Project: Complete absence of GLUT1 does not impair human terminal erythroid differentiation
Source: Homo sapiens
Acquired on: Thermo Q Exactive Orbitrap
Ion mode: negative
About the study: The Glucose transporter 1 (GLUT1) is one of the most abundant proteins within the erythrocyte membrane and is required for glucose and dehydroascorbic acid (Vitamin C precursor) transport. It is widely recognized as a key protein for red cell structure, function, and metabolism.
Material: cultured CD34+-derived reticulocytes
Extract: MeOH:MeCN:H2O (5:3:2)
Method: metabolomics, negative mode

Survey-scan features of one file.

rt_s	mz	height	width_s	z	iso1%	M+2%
249	280.9572	1.8e3	5	-	-	-
250	118.9254	1.2e4	11	-	-	-
250	377.0038	2.1e3	7	-	-	-
250	241.0624	1.5e3	5	-	-	-
251	392.8546	1.5e3	3	-	-	-
251	340.7956	1.8e3	14	-	-	-
252	144.0734	2.0e3	5	-	-	-
252	125.0230	1.7e3	22	-	-	-
252	227.1647	1.6e3	9	-	-	-
252	88.0024	1.5e3	10	-	-	-
252	224.8945	1.5e3	6	-	-	-
252	158.8919	1.1e4	6	-	-	-
252	166.9827	1.7e3	8	-	-	-
252	378.2410	1.6e3	7	-	-	-
252	804.1964	1.3e3	4	-	-	-
253	155.9457	1.6e3	9	-	-	-
253	448.0040	1.5e3	4	-	-	-
253	218.9628	1.5e3	6	-	-	-
254	82.0282	2.0e3	43	-	-	-
254	87.0436	1.8e3	9	-	-	-
254	144.9980	1.4e3	8	-	-	-
254	213.0551	1.4e3	6	-	-	-
254	180.8894	1.4e3	3	-	-	-
254	91.0204	1.1e4	4	-	-	-
254	177.8879	1.9e3	8	-	-	-
254	147.0187	1.6e3	11	-	-	-
254	262.8717	1.4e3	4	-	-	-
255	271.8608	2.7e3	10	-	-	-
255	817.1574	2.0e3	4	-	-	-
255	176.8579	1.4e3	4	-	-	-
255	197.9014	1.4e3	3	-	-	-
255	284.2675	1.7e3	4	-	-	-
255	211.0394	1.6e3	6	-	-	-
255	804.1059	1.5e3	6	-	-	-
256	190.8874	2.2e3	26	-	-	-
256	445.0848	1.5e3	8	-	-	-
256	116.9710	1.1e4	10	-	-	-
256	158.8919	1.1e4	5	-	-	-
256	125.0957	1.6e3	6	-	-	-
256	264.9158	1.3e3	5	-	-	-
257	99.0072	2.1e3	11	-	-	-
257	206.8500	2.0e3	10	-	-	-
257	74.9892	1.6e3	18	-	-	-
257	197.9571	1.6e3	5	-	-	-
257	191.1068	1.5e3	11	-	-	-
257	136.8974	1.4e3	5	-	-	-
257	208.8481	1.4e3	7	-	-	-
258	122.0232	4.9e3	5	-	-	-
258	87.0184	2.1e3	13	-	-	-
258	187.1329	1.6e3	5	-	-	-
258	141.0180	1.6e3	7	-	-	-
258	448.0039	1.9e3	6	-	-	-
258	178.9784	1.6e3	3	-	-	-
258	305.1973	1.3e3	6	-	-	-
259	138.0183	8.6e3	6	-	-	-
259	140.9846	2.7e3	10	-	-	-
259	161.0345	1.9e3	12	-	-	-
259	250.1445	1.8e3	5	-	-	-
259	116.9580	1.4e3	5	-	-	-
260	805.1051	1.4e3	8	-	-	-
260	284.2673	1.7e3	11	-	-	-
260	220.9358	1.5e3	10	-	-	-
260	276.8743	1.4e3	3	-	-	-
261	272.8605	6.6e3	33	-	-	-
261	118.9313	3.3e3	12	-	-	-
261	250.8668	1.4e3	13	-	-	-
261	177.8879	1.4e3	6	-	-	-
261	657.1590	1.3e3	4	-	-	-
261	274.8626	2.7e3	30	-	-	-
261	304.9640	1.5e3	21	-	-	-
261	164.0342	1.4e3	4	-	-	-
262	804.1058	2.3e3	7	-	-	-
262	210.8480	1.9e3	24	-	-	-
262	297.2431	1.4e3	5	-	-	-
263	121.0280	2.8e4	11	-	-	-
263	174.8598	3.1e3	3	-	-	-
263	177.8589	2.3e3	10	-	-	-
263	387.0971	1.6e3	17	-	-	-
263	192.9256	1.6e3	7	-	-	-
264	231.1749	2.6e3	10	-	-	-
264	362.8911	2.0e3	4	-	-	-
264	241.8698	1.9e3	28	-	-	-
264	112.0025	1.9e3	28	-	-	-
264	138.9975	1.9e3	8	-	-	-
264	166.9826	1.9e3	7	-	-	-
264	300.9118	1.6e3	12	-	-	-
264	107.0236	1.6e3	9	-	-	-
264	184.9846	1.5e3	6	-	-	-
264	149.0595	1.4e3	5	-	-	-
264	158.8919	1.1e4	12	-	-	-
264	250.1445	1.8e3	6	-	-	-
264	672.1003	1.7e3	4	-	-	-
264	280.9571	1.7e3	12	-	-	-
265	113.0341	2.2e3	34	-	-	-
265	91.0283	1.9e3	9	-	-	-
265	218.9628	1.8e3	16	-	-	-
265	88.0024	1.5e3	20	-	-	-
265	641.1266	1.3e3	7	-	-	-
265	141.0292	1.4e3	11	-	-	-
266	140.9846	2.5e3	3	-	-	-
